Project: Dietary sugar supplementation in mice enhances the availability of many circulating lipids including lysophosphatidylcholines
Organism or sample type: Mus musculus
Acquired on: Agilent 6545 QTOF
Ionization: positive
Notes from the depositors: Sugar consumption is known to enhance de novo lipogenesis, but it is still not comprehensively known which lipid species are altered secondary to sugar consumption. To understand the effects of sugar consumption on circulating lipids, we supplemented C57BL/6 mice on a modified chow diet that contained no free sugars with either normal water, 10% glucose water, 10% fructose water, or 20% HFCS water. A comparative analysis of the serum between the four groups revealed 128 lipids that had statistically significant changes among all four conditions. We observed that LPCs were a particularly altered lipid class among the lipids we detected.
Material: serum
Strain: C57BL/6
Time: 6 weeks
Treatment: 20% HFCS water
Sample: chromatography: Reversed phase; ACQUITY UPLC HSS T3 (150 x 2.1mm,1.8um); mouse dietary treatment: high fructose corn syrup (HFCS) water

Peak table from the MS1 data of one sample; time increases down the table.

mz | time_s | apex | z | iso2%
620.6 | 1199 | 3.8e2 | - | -
632.6 | 1199 | 3.3e2 | - | -
575.5 | 1200 | 1.5e3 | 1 | -
167.1 | 1200 | 2.2e3 | - | -
205.1 | 1200 | 2.0e3 | - | -
618.6 | 1200 | 9.3e2 | 1 | -
802.7 | 1201 | 3.8e2 | - | -
164.1 | 1201 | 8.4e2 | - | -
242.9 | 1201 | 4.3e2 | - | -
484.4 | 1202 | 5.5e2 | - | -
736.6 | 1203 | 5.7e2 | - | -
220.9 | 1203 | 3.6e2 | - | -
369.4 | 1203 | 1.6e3 | - | -
529.5 | 1204 | 4.0e2 | - | -
559.5 | 1204 | 3.8e2 | - | -
628.5 | 1204 | 6.5e2 | - | -
766.6 | 1204 | 3.6e2 | - | -
283.3 | 1205 | 7.2e2 | - | -
216.9 | 1205 | 3.5e2 | - | -
558.5 | 1205 | 7.2e2 | - | -
678.6 | 1205 | 6.3e2 | 1 | -
370.4 | 1205 | 4.7e2 | - | -
563.4 | 1206 | 1.8e3 | 1 | -
668.6 | 1206 | 1.0e3 | 1 | -
646.6 | 1206 | 5.3e2 | - | -
704.5 | 1206 | 4.6e2 | - | -
613.5 | 1207 | 4.7e2 | - | -
288.9 | 1209 | 3.8e2 | - | -
716.4 | 1213 | 3.7e2 | - | -
338.3 | 1213 | 5.2e2 | - | -
836.6 | 1214 | 3.7e2 | - | -
798.7 | 1214 | 1.7e3 | 1 | -
806.7 | 1220 | 3.6e2 | - | -
741.5 | 1221 | 4.4e2 | - | -
725.5 | 1221 | 3.8e2 | - | -
551.4 | 1222 | 4.0e2 | - | -
688.6 | 1222 | 8.3e2 | 1 | -
666.6 | 1222 | 5.2e2 | - | -
716.4 | 1223 | 3.6e2 | - | -
1079.9 | 1223 | 1.0e3 | 1 | -
769.6 | 1223 | 5.2e2 | - | -
662.6 | 1223 | 4.1e2 | - | -
259.2 | 1224 | 4.1e2 | - | -
656.6 | 1226 | 4.0e2 | - | -
766.6 | 1226 | 3.9e2 | - | -
771.6 | 1226 | 6.3e2 | - | -
615.6 | 1227 | 1.0e3 | 1 | -
694.7 | 1227 | 8.5e2 | - | -
593.6 | 1227 | 1.1e3 | 1 | -
815.7 | 1227 | 8.8e2 | 1 | -
680.7 | 1228 | 1.3e3 | 1 | -
772.6 | 1228 | 4.1e2 | - | -
760.6 | 1228 | 6.0e2 | - | -
695.7 | 1229 | 5.0e2 | - | -
837.7 | 1229 | 4.5e2 | - | -
617.5 | 1229 | 4.2e2 | - | -
242.9 | 1231 | 3.5e2 | - | -
440.4 | 1232 | 3.9e2 | - | -
288.9 | 1233 | 4.3e2 | - | -
672.5 | 1234 | 6.4e2 | - | -
530.5 | 1234 | 6.1e2 | - | -
473.4 | 1234 | 3.9e2 | - | -
671.5 | 1235 | 1.7e3 | 1 | -
687.5 | 1236 | 4.1e2 | - | -
666.6 | 1236 | 7.5e2 | - | -
677.5 | 1236 | 7.2e2 | 1 | -
792.6 | 1237 | 3.5e2 | - | -
284.3 | 1238 | 3.9e2 | - | -
658.6 | 1238 | 5.2e2 | - | -
619.5 | 1239 | 1.7e3 | 1 | -
614.6 | 1239 | 6.9e2 | 1 | -
794.7 | 1239 | 4.8e2 | - | -
850.7 | 1239 | 4.3e2 | - | -
704.5 | 1239 | 3.7e2 | - | -
635.5 | 1239 | 3.6e2 | - | -
899.8 | 1239 | 3.4e2 | - | -
902.7 | 1240 | 3.7e2 | - | -
593.5 | 1240 | 5.3e2 | - | -
824.6 | 1241 | 4.5e2 | 1 | -
802.6 | 1242 | 8.2e2 | 1 | -
748.5 | 1242 | 3.7e2 | - | -
645.5 | 1243 | 1.6e3 | 1 | -
640.6 | 1243 | 8.5e2 | 1 | -
725.5 | 1244 | 5.4e2 | - | -
661.5 | 1244 | 3.8e2 | - | -
687.5 | 1244 | 3.5e2 | - | -
671.6 | 1245 | 6.2e2 | - | -
760.2 | 1246 | 2.3e3 | 1 | 26
785.2 | 1246 | 3.6e2 | - | -
672.6 | 1248 | 1.3e3 | - | -
686.6 | 1248 | 9.0e2 | 1 | -
722.6 | 1249 | 4.8e2 | - | -
749.8 | 1250 | 2.5e3 | 1 | 17
692.7 | 1250 | 6.0e2 | 1 | -
440.4 | 1250 | 3.7e2 | - | -
727.6 | 1250 | 1.5e3 | 1 | 23
1318.2 | 1250 | 6.0e2 | 1 | -
723.7 | 1250 | 3.5e2 | - | -
676.6 | 1250 | 3.3e2 | - | -
792.7 | 1251 | 7.8e2 | 1 | -
604.6 | 1251 | 7.2e2 | 1 | -
806.7 | 1251 | 3.5e2 | - | -
369.4 | 1251 | 1.1e3 | - | -
723.7 | 1251 | 5.5e2 | 1 | -
622.6 | 1252 | 1.8e3 | 1 | -
709.7 | 1253 | 1.2e3 | 1 | -
284.3 | 1254 | 3.7e2 | - | -
603.5 | 1254 | 5.9e2 | - | -
220.9 | 1254 | 3.5e2 | - | -
727.6 | 1255 | 1.3e3 | - | -
768.7 | 1255 | 1.0e3 | 1 | -
782.7 | 1255 | 4.1e2 | - | -
663.5 | 1255 | 3.7e2 | - | -
698.6 | 1256 | 1.0e3 | 1 | -
892.5 | 1256 | 4.3e2 | - | -
703.6 | 1256 | 1.7e3 | 1 | 17
220.9 | 1259 | 3.4e2 | - | -
576.5 | 1260 | 8.3e2 | 1 | -
597.5 | 1260 | 4.6e2 | - | -
727.5 | 1265 | 1.4e3 | - | -
752.6 | 1265 | 8.1e2 | - | -
629.6 | 1265 | 4.3e2 | - | -
663.5 | 1265 | 3.7e2 | - | -
672.6 | 1265 | 8.0e2 | - | -
705.5 | 1266 | 1.7e3 | 1 | -
672.6 | 1266 | 1.1e3 | - | -
650.6 | 1266 | 8.7e2 | 1 | -
716.4 | 1266 | 4.6e2 | - | -
288.9 | 1266 | 4.5e2 | - | -
763.6 | 1266 | 3.4e2 | - | -
760.5 | 1267 | 5.3e2 | - | -
673.6 | 1268 | 6.0e2 | - | -
646.6 | 1268 | 4.1e2 | - | -
820.6 | 1268 | 5.6e2 | - | -
624.6 | 1268 | 5.5e2 | - | -
743.5 | 1268 | 3.6e2 | - | -
722.5 | 1269 | 8.5e2 | 1 | -
766.6 | 1270 | 4.8e2 | - | -
227.0 | 1270 | 6.4e2 | - | -
748.5 | 1271 | 3.4e2 | - | -
744.5 | 1273 | 7.1e2 | - | -
722.6 | 1273 | 4.8e2 | - | -
690.6 | 1273 | 5.0e2 | - | -
668.7 | 1273 | 4.2e2 | - | -
749.5 | 1274 | 1.4e3 | - | -
792.7 | 1274 | 1.0e3 | 1 | -
790.7 | 1274 | 3.6e2 | - | -
744.6 | 1274 | 9.6e2 | 1 | -
820.6 | 1275 | 7.3e2 | - | -
429.4 | 1275 | 5.1e2 | - | -
484.4 | 1275 | 3.8e2 | - | -
737.8 | 1275 | 3.7e2 | - | -
748.5 | 1275 | 3.4e2 | - | -
636.6 | 1275 | 1.6e3 | 1 | -
658.6 | 1276 | 2.6e3 | 1 | 11
765.6 | 1276 | 5.4e2 | - | -
723.7 | 1277 | 9.2e2 | 1 | -
618.6 | 1277 | 7.1e2 | 1 | -
821.6 | 1277 | 5.5e2 | - | -
781.7 | 1279 | 8.1e2 | - | -
701.6 | 1279 | 2.2e3 | 1 | -
699.6 | 1279 | 5.1e2 | - | -
696.6 | 1279 | 3.5e2 | - | -
369.4 | 1280 | 1.5e3 | 1 | -
293.2 | 1280 | 8.7e2 | - | -
311.2 | 1280 | 5.5e2 | - | -
719.5 | 1280 | 5.3e2 | - | -
768.7 | 1281 | 1.8e3 | 1 | -
780.7 | 1281 | 1.3e3 | - | -
782.7 | 1281 | 7.0e2 | 1 | -
429.4 | 1281 | 4.4e2 | - | -
698.6 | 1281 | 8.8e2 | - | -
820.6 | 1282 | 1.1e3 | - | -
705.6 | 1282 | 6.0e2 | - | -
725.6 | 1283 | 4.4e2 | - | -
647.6 | 1285 | 1.0e3 | - | -
648.6 | 1286 | 4.9e2 | - | -
529.5 | 1287 | 1.0e3 | - | -
641.5 | 1287 | 7.8e2 | 1 | -
892.5 | 1288 | 4.5e2 | - | -
288.9 | 1289 | 3.4e2 | - | -
859.3 | 1290 | 2.3e3 | 1 | -
861.3 | 1290 | 1.7e3 | 1 | 28
672.5 | 1290 | 4.3e2 | - | -
660.6 | 1292 | 3.3e2 | - | -
671.5 | 1292 | 8.3e2 | 1 | -
484.4 | 1293 | 3.9e2 | - | -
672.6 | 1293 | 6.6e2 | - | -
284.3 | 1294 | 3.3e2 | - | -
216.9 | 1295 | 3.3e2 | - | -
709.6 | 1296 | 1.1e3 | 1 | -
605.6 | 1297 | 6.2e2 | - | -
632.6 | 1297 | 1.2e3 | 1 | -
729.6 | 1297 | 5.0e2 | 1 | -
751.8 | 1298 | 8.1e2 | 1 | -
688.6 | 1298 | 5.4e2 | - | -
737.8 | 1298 | 2.2e3 | 1 | -
674.6 | 1300 | 5.9e2 | - | -
626.6 | 1300 | 8.2e2 | 1 | -
631.6 | 1301 | 2.0e3 | 1 | -
734.6 | 1301 | 4.9e2 | 1 | -
790.7 | 1301 | 3.5e2 | - | -
716.4 | 1302 | 3.7e2 | - | -
383.3 | 1304 | 9.6e2 | - | -
696.6 | 1306 | 8.0e2 | 1 | -
766.7 | 1307 | 1.8e3 | 1 | 17
780.7 | 1307 | 8.6e2 | 1 | -
701.5 | 1308 | 1.3e3 | 1 | -
704.5 | 1308 | 3.4e2 | - | -
288.9 | 1309 | 4.6e2 | - | -
484.4 | 1310 | 4.5e2 | - | -
748.6 | 1311 | 3.6e2 | - | -
734.6 | 1311 | 8.5e2 | 1 | -
783.6 | 1312 | 7.6e2 | 1 | -
707.5 | 1312 | 5.8e2 | 1 | -
752.6 | 1312 | 4.1e2 | - | -
772.7 | 1313 | 6.2e2 | 1 | -
695.6 | 1313 | 5.3e2 | - | -
748.6 | 1313 | 3.6e2 | - | -
736.6 | 1314 | 1.6e3 | - | -
674.6 | 1314 | 4.3e2 | - | -
786.7 | 1314 | 3.6e2 | - | -
737.6 | 1316 | 4.3e2 | - | -
669.5 | 1317 | 4.4e2 | - | -
716.4 | 1318 | 4.1e2 | - | -
686.6 | 1318 | 3.7e2 | - | -
672.5 | 1320 | 4.8e2 | - | -
283.3 | 1323 | 9.2e2 | - | -
727.5 | 1323 | 8.0e2 | 1 | -
216.9 | 1323 | 4.0e2 | - | -
669.5 | 1323 | 3.5e2 | - | -
369.4 | 1323 | 2.3e3 | - | -
933.3 | 1323 | 2.1e3 | 1 | -
671.6 | 1324 | 1.7e3 | 1 | -
776.7 | 1324 | 1.2e3 | 1 | -
370.4 | 1325 | 7.4e2 | - | -
704.5 | 1325 | 3.7e2 | - | -
706.6 | 1325 | 3.7e2 | - | -
383.3 | 1326 | 9.5e2 | 1 | -
940.7 | 1326 | 3.4e2 | - | -
338.3 | 1326 | 5.4e2 | - | -
799.7 | 1327 | 5.8e2 | - | -
945.7 | 1327 | 3.4e2 | - | -
892.5 | 1327 | 3.8e2 | - | -
733.6 | 1328 | 9.0e2 | - | -
440.4 | 1328 | 3.6e2 | - | -
798.7 | 1329 | 8.2e2 | - | -
812.7 | 1329 | 5.3e2 | - | -
501.4 | 1329 | 3.6e2 | - | -
367.3 | 1329 | 9.5e2 | - | -
724.7 | 1331 | 7.6e2 | 1 | -
659.5 | 1331 | 4.0e2 | - | -
766.7 | 1331 | 6.0e2 | 1 | -
738.7 | 1332 | 4.0e2 | - | -
940.7 | 1332 | 3.6e2 | - | -
752.7 | 1332 | 4.5e2 | - | -
633.6 | 1333 | 3.8e2 | - | -
701.6 | 1333 | 3.6e2 | - | -
689.6 | 1333 | 3.8e2 | - | -
637.6 | 1334 | 3.7e2 | - | -
753.7 | 1334 | 4.9e2 | - | -
227.0 | 1335 | 4.9e2 | - | -
752.7 | 1336 | 7.3e2 | - | -
660.6 | 1336 | 6.1e2 | - | -
284.3 | 1337 | 3.7e2 | - | -
822.7 | 1338 | 4.4e2 | 1 | -
679.6 | 1338 | 2.0e3 | 1 | -
757.6 | 1338 | 1.4e3 | 1 | -
788.7 | 1338 | 9.5e2 | - | -
971.7 | 1338 | 5.9e2 | 1 | -
633.6 | 1339 | 6.8e2 | - | -
833.6 | 1339 | 6.7e2 | 1 | -
197.1 | 1339 | 4.4e2 | - | -
795.6 | 1339 | 1.1e3 | 1 | -
966.8 | 1339 | 7.5e2 | 1 | -
501.4 | 1339 | 4.0e2 | - | -
882.7 | 1340 | 1.7e3 | 1 | 22
839.7 | 1340 | 8.9e2 | 1 | -
654.6 | 1340 | 5.2e2 | 1 | -
733.6 | 1340 | 3.2e2 | - | -
788.7 | 1341 | 2.1e3 | 1 | 23
709.6 | 1341 | 1.8e3 | 1 | 24
659.6 | 1341 | 1.2e3 | - | -
319.2 | 1341 | 5.6e2 | - | -
731.6 | 1341 | 4.3e2 | - | -
798.7 | 1341 | 4.2e2 | - | -
853.7 | 1341 | 3.6e2 | - | -
921.7 | 1345 | 3.8e2 | - | -
916.7 | 1345 | 3.8e2 | - | -
997.7 | 1348 | 6.4e2 | 1 | -
515.4 | 1348 | 3.8e2 | - | -
992.8 | 1348 | 9.9e2 | 1 | -
713.6 | 1348 | 6.8e2 | - | -
757.6 | 1349 | 3.8e2 | - | -
721.6 | 1349 | 3.5e2 | - | -
736.7 | 1350 | 3.4e2 | - | -
765.7 | 1350 | 2.2e3 | - | -
981.3 | 1350 | 1.7e3 | 1 | -
980.3 | 1350 | 1.5e3 | - | -
663.6 | 1350 | 1.4e3 | 1 | -
1007.3 | 1350 | 8.9e2 | 1 | -
735.6 | 1350 | 3.7e2 | - | -
774.7 | 1351 | 1.5e3 | - | -
686.6 | 1351 | 1.2e3 | - | -
295.2 | 1352 | 1.1e3 | - | -
1009.3 | 1352 | 8.8e2 | 1 | -
788.7 | 1352 | 6.9e2 | 1 | -
685.6 | 1352 | 2.2e3 | - | -
709.6 | 1352 | 1.1e3 | - | -
775.7 | 1352 | 8.9e2 | - | -
277.2 | 1352 | 6.7e2 | - | -
766.7 | 1352 | 6.2e2 | - | -
369.4 | 1353 | 1.4e3 | 1 | -
944.8 | 1353 | 4.4e2 | - | -
1012.8 | 1353 | 5.0e2 | - | -
942.8 | 1354 | 1.9e3 | 1 | -
947.7 | 1354 | 1.5e3 | 1 | 28
963.7 | 1354 | 3.5e2 | - | -
936.6 | 1355 | 3.4e2 | - | -
529.5 | 1356 | 4.5e2 | - | -
689.6 | 1357 | 6.0e2 | - | -
711.6 | 1357 | 3.9e2 | - | -
871.7 | 1358 | 4.8e2 | 1 | -
515.4 | 1358 | 3.7e2 | - | -
866.7 | 1359 | 5.1e2 | 1 | -
284.3 | 1359 | 4.2e2 | - | -
383.3 | 1361 | 1.0e3 | 1 | -
913.7 | 1361 | 3.3e2 | - | -
283.3 | 1361 | 8.7e2 | - | -
892.7 | 1362 | 1.4e3 | 1 | -
897.7 | 1362 | 1.2e3 | 1 | -
748.5 | 1362 | 4.3e2 | - | -
962.8 | 1363 | 6.0e2 | 1 | -
776.7 | 1363 | 5.9e2 | - | -
1038.9 | 1364 | 1.3e3 | 1 | -
989.7 | 1364 | 8.2e2 | 1 | -
1052.9 | 1364 | 5.6e2 | - | -
925.7 | 1365 | 5.1e2 | - | -
790.7 | 1365 | 4.2e2 | - | -
1040.9 | 1365 | 4.2e2 | - | -
1053.9 | 1365 | 3.7e2 | - | -
752.7 | 1366 | 2.4e3 | - | -
733.6 | 1366 | 4.8e2 | - | -
988.8 | 1366 | 1.1e3 | 1 | -
776.7 | 1366 | 9.1e2 | 1 | -
1002.9 | 1366 | 3.5e2 | 1 | -
923.7 | 1367 | 2.0e3 | 1 | -
766.7 | 1367 | 1.2e3 | 1 | -
284.3 | 1367 | 4.7e2 | - | -
687.6 | 1368 | 9.5e2 | 1 | -
766.7 | 1368 | 1.3e3 | 1 | -
741.5 | 1369 | 4.7e2 | - | -
735.6 | 1370 | 7.2e2 | - | -
801.7 | 1370 | 4.0e2 | - | -
936.6 | 1370 | 3.6e2 | - | -
989.8 | 1371 | 3.8e2 | 1 | -
736.6 | 1371 | 7.9e2 | 1 | -
730.6 | 1371 | 5.7e2 | - | -
800.7 | 1372 | 6.2e2 | - | -
1084.3 | 1372 | 6.1e2 | 1 | -
766.7 | 1372 | 5.1e2 | - | -
716.4 | 1372 | 4.0e2 | - | -
687.6 | 1372 | 3.7e2 | - | -
1081.3 | 1373 | 1.0e3 | 1 | -
1015.8 | 1373 | 7.2e2 | 1 | -
1040.9 | 1373 | 3.5e2 | - | -
1054.3 | 1373 | 1.8e3 | 1 | -
1021.8 | 1373 | 5.2e2 | 1 | -
515.4 | 1373 | 4.3e2 | - | -
1064.9 | 1374 | 1.4e3 | 1 | 29
1078.9 | 1374 | 5.4e2 | 1 | -
792.6 | 1374 | 4.2e2 | - | -
965.7 | 1374 | 4.9e2 | - | -
842.7 | 1374 | 4.3e2 | - | -
949.7 | 1375 | 2.4e3 | 1 | -
1014.9 | 1375 | 1.4e3 | 1 | 29
484.4 | 1375 | 5.3e2 | - | -
284.3 | 1375 | 3.5e2 | - | -
947.8 | 1375 | 3.5e2 | - | -
766.7 | 1375 | 3.4e2 | - | -
792.7 | 1375 | 7.2e2 | - | -
1028.9 | 1375 | 5.3e2 | 1 | -
862.8 | 1375 | 4.5e2 | 1 | -
812.6 | 1376 | 4.1e2 | 1 | -
283.3 | 1376 | 8.1e2 | - | -
938.8 | 1377 | 7.0e2 | 1 | -
874.7 | 1377 | 6.7e2 | - | -
797.7 | 1377 | 4.4e2 | - | -
868.7 | 1377 | 1.8e3 | 1 | -
823.7 | 1377 | 7.8e2 | - | -
818.7 | 1378 | 1.6e3 | - | -
873.7 | 1378 | 9.4e2 | - | -
820.7 | 1378 | 3.7e2 | - | -
888.8 | 1379 | 8.2e2 | 1 | -
952.8 | 1379 | 3.4e2 | - | -
824.7 | 1379 | 4.7e2 | - | -
965.8 | 1380 | 2.4e3 | - | -
283.3 | 1380 | 8.0e2 | - | -
711.6 | 1380 | 1.1e3 | 1 | -
819.7 | 1380 | 9.7e2 | - | -
